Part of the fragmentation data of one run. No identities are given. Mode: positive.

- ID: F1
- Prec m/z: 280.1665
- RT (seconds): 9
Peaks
- 98.9707 | 999
- 99.9742 | 225
- 113.0543 | 62
- 149.0161 | 121
- 150.0195 | 128
- 158.9889 | 254
- 159.0256 | 547
- 159.9922 | 224
- 160.0286 | 474
- 201.0356 | 85
- 202.0402 | 163
- 219.0437 | 76
- 219.0813 | 76
- 220.0473 | 148
- 220.0842 | 224
- 238.1449 | 87
- 263.1360 | 53
END

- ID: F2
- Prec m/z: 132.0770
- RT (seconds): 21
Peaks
- 86.0943 | 336
- 87.0527 | 51
- 90.0522 | 999
- 114.0611 | 44
END

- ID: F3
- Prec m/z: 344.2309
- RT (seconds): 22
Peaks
- 96.9205 | 172
- 98.9832 | 110
- 119.9281 | 89
- 120.9673 | 52
- 153.0693 | 49
- 156.0460 | 61
- 174.9913 | 103
- 179.9824 | 55
- 180.0030 | 249
- 180.1047 | 49
- 203.9314 | 72
- 215.0251 | 53
- 250.9977 | 83
- 257.0189 | 72
- 260.9301 | 156
- 261.9329 | 367
- 267.9973 | 47
- 283.9386 | 58
- 283.9827 | 75
- 327.0088 | 274
- 327.0280 | 80
- 327.0796 | 999
- 327.1986 | 92
END

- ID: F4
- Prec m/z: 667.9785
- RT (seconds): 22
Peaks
- 112.8959 | 242
- 114.8926 | 141
- 136.9396 | 425
- 193.9987 | 242
- 208.0155 | 244
- 210.0091 | 164
- 218.9408 | 213
- 225.9680 | 186
- 234.9159 | 369
- 236.9165 | 157
- 242.0006 | 183
- 270.8322 | 134
- 276.8984 | 127
- 278.8994 | 164
- 289.8998 | 131
- 292.8758 | 540
- 294.8740 | 516
- 300.9485 | 149
- 308.8524 | 121
- 316.9212 | 425
- 332.8944 | 213
- 334.8915 | 114
- 372.0225 | 112
- 373.9797 | 282
- 389.9526 | 188
- 389.9883 | 195
- 405.9615 | 215
- 471.9521 | 250
- 487.8987 | 110
- 498.8824 | 141
- 567.9726 | 132
- 569.8629 | 152
- 569.9430 | 999
- 585.8790 | 141
- 617.7765 | 119
- 618.7648 | 110
END

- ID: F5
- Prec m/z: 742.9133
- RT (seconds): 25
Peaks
- 136.9397 | 94
- 202.9687 | 21
- 218.9426 | 154
- 234.9169 | 56
- 284.9747 | 61
- 292.8787 | 28
- 300.9467 | 341
- 316.9213 | 239
- 332.9022 | 23
- 382.9488 | 97
- 398.9215 | 129
- 414.9040 | 20
- 448.9784 | 24
- 464.7921 | 25
- 464.9531 | 245
- 480.9265 | 312
- 488.8410 | 20
- 496.8988 | 60
- 546.7894 | 37
- 546.9566 | 91
- 562.7709 | 21
- 562.9285 | 438
- 578.9030 | 245
- 644.9355 | 175
- 660.9052 | 41
- 660.9298 | 20
- 742.9080 | 999
END

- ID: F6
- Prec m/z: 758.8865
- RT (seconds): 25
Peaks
- 136.9399 | 112
- 218.9427 | 179
- 234.9165 | 107
- 284.9727 | 25
- 300.9466 | 270
- 316.9208 | 400
- 332.8938 | 38
- 382.9521 | 71
- 398.9237 | 161
- 414.8949 | 89
- 464.9547 | 63
- 480.9287 | 364
- 496.9045 | 193
- 562.9319 | 195
- 578.9026 | 501
- 594.8780 | 157
- 660.9087 | 244
- 676.8682 | 23
- 758.8854 | 999
END

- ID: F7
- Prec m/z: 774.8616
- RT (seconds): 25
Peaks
- 136.9406 | 111
- 218.9429 | 132
- 234.9170 | 165
- 300.9456 | 169
- 316.8448 | 25
- 316.9208 | 436
- 332.8941 | 165
- 398.9220 | 175
- 414.8933 | 164
- 480.9262 | 201
- 496.9004 | 451
- 512.8733 | 101
- 578.9062 | 380
- 579.1990 | 37
- 594.8802 | 491
- 610.8550 | 62
- 676.8784 | 282
- 692.8926 | 29
- 714.8103 | 47
- 774.8571 | 999
END

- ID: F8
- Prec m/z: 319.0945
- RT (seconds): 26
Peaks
- 94.9309 | 66
- 136.9398 | 192
- 138.9378 | 340
- 160.9037 | 24
- 176.8763 | 18
- 176.9308 | 20
- 218.9436 | 97
- 220.9419 | 168
- 236.9154 | 106
- 274.9100 | 120
- 319.0948 | 999
END

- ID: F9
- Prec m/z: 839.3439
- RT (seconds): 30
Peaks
- 425.1363 | 449
- 453.1668 | 999
- 839.3406 | 118
END

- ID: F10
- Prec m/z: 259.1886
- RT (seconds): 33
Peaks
- 55.0565 | 310
- 57.0752 | 130
- 71.0885 | 132
- 83.0496 | 341
- 85.0422 | 90
- 88.1139 | 73
- 89.1184 | 74
- 101.0596 | 808
- 111.0439 | 753
- 129.0543 | 999
- 147.0602 | 118
- 147.0719 | 279
- 188.0861 | 80
- 215.0988 | 86
- 224.1416 | 59
- 227.1778 | 118
- 241.1685 | 152
- 241.1807 | 182
- 242.2146 | 122
END

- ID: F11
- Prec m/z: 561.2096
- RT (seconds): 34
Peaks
- 130.0518 | 95
- 130.0861 | 118
- 147.0763 | 125
- 147.1116 | 422
- 175.1198 | 41
- 184.0719 | 28
- 347.0908 | 25
- 415.1183 | 24
- 415.2147 | 36
- 429.1311 | 42
- 429.1393 | 44
- 437.2097 | 18
- 438.1871 | 31
- 443.1446 | 153
- 443.1790 | 25
- 457.1664 | 25
- 469.1635 | 133
- 471.1264 | 22
- 471.1475 | 152
- 485.1552 | 101
- 485.1712 | 60
- 486.1673 | 309
- 487.1645 | 74
- 487.1823 | 61
- 501.1561 | 52
- 503.1772 | 59
- 543.3254 | 34
- 544.3854 | 55
- 544.4204 | 41
- 561.2115 | 999
END

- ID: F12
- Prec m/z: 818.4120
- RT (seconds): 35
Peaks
- 119.0852 | 113
- 281.1393 | 62
- 387.1811 | 270
- 404.2090 | 164
- 415.2126 | 999
- 432.2406 | 480
- 818.4144 | 287
END

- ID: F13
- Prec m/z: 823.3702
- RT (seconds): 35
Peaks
- 409.1626 | 263
- 437.1949 | 999
- 823.3699 | 374
END

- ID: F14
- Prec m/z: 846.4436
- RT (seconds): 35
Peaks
- 119.0855 | 143
- 135.0805 | 56
- 281.1393 | 121
- 415.2119 | 999
- 432.2387 | 479
- 846.4448 | 190
END

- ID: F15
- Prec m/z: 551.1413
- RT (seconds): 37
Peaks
- 431.2469 | 43
- 453.1680 | 999
- 551.1459 | 131
END

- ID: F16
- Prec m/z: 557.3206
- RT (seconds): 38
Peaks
- 143.1177 | 999
- 143.1541 | 256
- 363.1346 | 97
- 437.1967 | 54
- 475.1520 | 69
- 497.2021 | 316
- 497.2382 | 48
- 557.3243 | 447
END

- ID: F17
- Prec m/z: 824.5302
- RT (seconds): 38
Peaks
- 119.0860 | 80
- 409.1629 | 91
- 410.1719 | 94
- 415.2138 | 986
- 432.2386 | 459
- 437.1948 | 766
- 438.1984 | 999
- 454.1757 | 42
- 824.5396 | 100
END

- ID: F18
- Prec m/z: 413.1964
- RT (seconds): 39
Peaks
- 69.0357 | 16
- 81.0367 | 17
- 83.0506 | 15
- 105.0720 | 20
- 107.0833 | 19
- 111.0434 | 20
- 119.0840 | 75
- 129.0547 | 96
- 133.0646 | 355
- 135.0800 | 35
- 151.0763 | 23
- 263.1267 | 27
- 279.1243 | 156
- 326.2116 | 17
- 360.2906 | 29
- 395.1901 | 23
- 395.2874 | 30
- 396.3036 | 31
- 413.1974 | 999
END

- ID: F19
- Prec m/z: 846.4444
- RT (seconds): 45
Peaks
- 119.0854 | 107
- 281.1389 | 78
- 415.2120 | 999
- 432.2394 | 259
- 846.4459 | 140
END

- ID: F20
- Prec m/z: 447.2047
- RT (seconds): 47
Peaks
- 119.0845 | 71
- 120.0893 | 45
- 133.1036 | 44
- 134.1057 | 30
- 135.0788 | 16
- 136.0817 | 23
- 143.0798 | 15
- 147.1173 | 19
- 149.0963 | 15
- 150.0987 | 18
- 165.0320 | 74
- 175.0145 | 23
- 255.2140 | 25
- 281.1315 | 17
- 282.1453 | 16
- 296.1527 | 25
- 297.1273 | 54
- 331.1328 | 88
- 353.1851 | 114
- 387.1934 | 145
- 391.1468 | 64
- 430.2033 | 23
- 430.2325 | 369
- 447.2079 | 999
END

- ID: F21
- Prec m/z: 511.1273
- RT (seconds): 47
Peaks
- 96.9228 | 153
- 97.0798 | 132
- 143.1542 | 150
- 331.1313 | 159
- 332.1368 | 85
- 378.0981 | 90
- 387.1963 | 61
- 388.1962 | 130
- 391.2352 | 41
- 396.1051 | 133
- 429.3197 | 75
- 434.1482 | 102
- 434.1727 | 75
- 437.1949 | 334
- 451.1615 | 345
- 451.2216 | 55
- 452.1684 | 594
- 453.1682 | 811
- 494.2135 | 838
- 511.1260 | 999
END

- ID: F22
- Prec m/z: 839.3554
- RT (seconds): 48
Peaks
- 425.1445 | 686
- 453.1689 | 999
- 454.1683 | 48
- 455.1734 | 83
- 839.3587 | 365
END

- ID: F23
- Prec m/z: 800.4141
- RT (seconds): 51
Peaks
- 119.0863 | 95
- 281.1402 | 61
- 313.1233 | 110
- 369.1854 | 557
- 386.2104 | 276
- 415.2138 | 999
- 432.2408 | 325
- 800.4172 | 275
END

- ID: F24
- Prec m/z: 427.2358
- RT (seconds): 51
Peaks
- 59.0632 | 231
- 119.0854 | 29
- 133.0829 | 12
- 283.1751 | 21
- 313.1188 | 9
- 340.2142 | 50
- 344.9807 | 43
- 348.7258 | 10
- 356.2611 | 20
- 391.2519 | 14
- 410.3105 | 14
- 410.3273 | 69
- 418.7996 | 44
- 427.2379 | 999
END

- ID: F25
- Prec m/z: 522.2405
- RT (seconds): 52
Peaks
- 260.9943 | 69
- 337.0244 | 99
- 393.0865 | 436
- 449.1492 | 999
- 505.2193 | 156
- 522.2392 | 262
END

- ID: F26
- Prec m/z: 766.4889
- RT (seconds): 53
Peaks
- 119.0864 | 120
- 281.1421 | 109
- 317.2458 | 105
- 352.2867 | 430
- 415.2137 | 999
- 432.2375 | 371
- 453.1685 | 46
- 766.4899 | 744
END

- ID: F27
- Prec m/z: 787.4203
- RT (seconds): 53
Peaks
- 373.2154 | 120
- 419.1802 | 52
- 437.1942 | 57
- 453.1676 | 999
- 690.5413 | 46
- 787.4139 | 308
END

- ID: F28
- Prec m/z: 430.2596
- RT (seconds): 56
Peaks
- 88.1127 | 574
- 119.0840 | 48
- 133.0641 | 707
- 251.1277 | 652
- 279.1216 | 90
- 385.1977 | 126
- 413.2008 | 235
- 430.2592 | 999
END

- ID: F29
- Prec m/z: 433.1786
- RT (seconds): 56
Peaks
- 119.0856 | 318
- 120.0888 | 165
- 133.0657 | 70
- 134.0683 | 40
- 135.0806 | 113
- 136.0842 | 57
- 281.1355 | 76
- 282.1421 | 128
- 416.2162 | 999
- 433.1759 | 102
END

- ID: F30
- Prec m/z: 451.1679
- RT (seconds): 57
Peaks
- 117.0137 | 19
- 119.0841 | 125
- 120.0893 | 79
- 133.0638 | 55
- 165.0282 | 62
- 175.0148 | 47
- 231.0797 | 27
- 275.0696 | 51
- 303.1245 | 31
- 313.1110 | 24
- 321.0230 | 42
- 331.1306 | 172
- 339.0334 | 20
- 339.0452 | 64
- 350.1065 | 21
- 377.0889 | 122
- 387.1926 | 59
- 391.1639 | 245
- 391.2016 | 55
- 395.1028 | 388
- 398.3088 | 76
- 406.1745 | 62
- 416.3274 | 32
- 433.1419 | 19
- 434.1823 | 420
- 442.8023 | 26
- 451.1633 | 999
END

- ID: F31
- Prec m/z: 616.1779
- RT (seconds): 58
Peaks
- 89.0612 | 8
- 133.0854 | 17
- 177.1112 | 11
- 459.2797 | 27
- 498.1449 | 10
- 556.2745 | 5
- 557.1644 | 102
- 599.4355 | 57
- 616.1778 | 999
END

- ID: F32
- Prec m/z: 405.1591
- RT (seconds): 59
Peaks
- 69.0359 | 33
- 85.1022 | 30
- 88.1104 | 49
- 98.9739 | 32
- 105.0689 | 78
- 106.0695 | 50
- 133.0638 | 101
- 134.0650 | 84
- 157.0957 | 30
- 157.1196 | 70
- 175.0165 | 188
- 241.0196 | 37
- 256.9691 | 77
- 268.1306 | 39
- 293.0188 | 41
- 318.1956 | 86
- 322.1501 | 101
- 322.2173 | 43
- 326.7154 | 44
- 332.1315 | 73
- 349.0950 | 699
- 361.0047 | 31
- 387.7741 | 71
- 387.7906 | 47
- 388.1899 | 301
- 388.2922 | 119
- 396.2953 | 85
- 396.7847 | 144
- 405.1635 | 999
END

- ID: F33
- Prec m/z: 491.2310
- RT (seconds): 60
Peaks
- 59.0637 | 182
- 127.0835 | 12
- 146.9809 | 9
- 184.0783 | 28
- 293.1795 | 22
- 371.2187 | 144
- 408.2073 | 52
- 430.9598 | 32
- 431.1211 | 112
- 431.2593 | 149
- 432.2233 | 222
- 438.3146 | 21
- 491.2345 | 999
END

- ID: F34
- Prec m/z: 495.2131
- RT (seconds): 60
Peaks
- 104.1080 | 41
- 124.9998 | 35
- 184.0721 | 568
- 185.0755 | 146
- 435.1558 | 57
- 477.3172 | 115
- 495.2156 | 999
END

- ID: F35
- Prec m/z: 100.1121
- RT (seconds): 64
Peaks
- 53.0423 | 68
- 55.0572 | 999
- 83.0869 | 786
- 100.1144 | 807
END

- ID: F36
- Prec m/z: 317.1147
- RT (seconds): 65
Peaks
- 83.0845 | 9
- 98.9763 | 17
- 162.1337 | 6
- 166.1280 | 8
- 166.1680 | 6
- 181.1580 | 7
- 196.9186 | 35
- 196.9481 | 31
- 214.9524 | 9
- 236.2507 | 9
- 256.9638 | 116
- 256.9978 | 20
- 264.2376 | 37
- 281.2423 | 10
- 281.2609 | 8
- 282.2489 | 155
- 299.2200 | 6
- 300.2618 | 46
- 317.1144 | 999
END

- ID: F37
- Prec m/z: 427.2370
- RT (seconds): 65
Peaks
- 59.0619 | 270
- 88.1139 | 103
- 101.1128 | 53
- 115.0883 | 13
- 119.0843 | 49
- 262.9728 | 27
- 262.9929 | 20
- 340.2197 | 23
- 344.9884 | 58
- 353.1992 | 24
- 367.2057 | 64
- 383.1867 | 16
- 385.1751 | 41
- 391.3380 | 17
- 427.2349 | 999
END

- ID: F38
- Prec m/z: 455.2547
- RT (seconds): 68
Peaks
- 59.0633 | 510
- 335.1446 | 24
- 395.0973 | 22
- 455.2527 | 999
END

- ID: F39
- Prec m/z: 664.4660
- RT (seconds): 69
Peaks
- 57.0731 | 10
- 89.0595 | 12
- 104.1091 | 11
- 121.0647 | 16
- 133.0860 | 17
- 177.1061 | 29
- 177.1184 | 13
- 184.0759 | 19
- 221.1364 | 20
- 233.1877 | 22
- 255.1519 | 9
- 274.2783 | 42
- 277.2168 | 56
- 386.2109 | 43
- 403.2346 | 11
- 437.1841 | 12
- 507.2585 | 25
- 523.2326 | 11
- 531.2281 | 29
- 535.3021 | 37
- 542.3284 | 22
- 547.2133 | 12
- 561.1800 | 64
- 561.2037 | 10
- 566.3223 | 55
- 580.3188 | 23
- 582.2972 | 120
- 584.4573 | 13
- 590.3194 | 41
- 606.2928 | 20
- 606.3215 | 27
- 647.4334 | 185
- 664.4630 | 999
END

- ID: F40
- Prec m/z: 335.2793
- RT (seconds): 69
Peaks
- 84.0814 | 137
- 149.0229 | 999
- 195.1190 | 620
- 256.9658 | 630
- 275.1482 | 186
- 317.1895 | 67
END

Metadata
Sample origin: Rattus norvegicus
Run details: time: 106 week of age; material: plasma; strain: low responder to training (LRT); sex: Female; treatment: 8 weeks exercise training; method: RP LC-QTOF
Title: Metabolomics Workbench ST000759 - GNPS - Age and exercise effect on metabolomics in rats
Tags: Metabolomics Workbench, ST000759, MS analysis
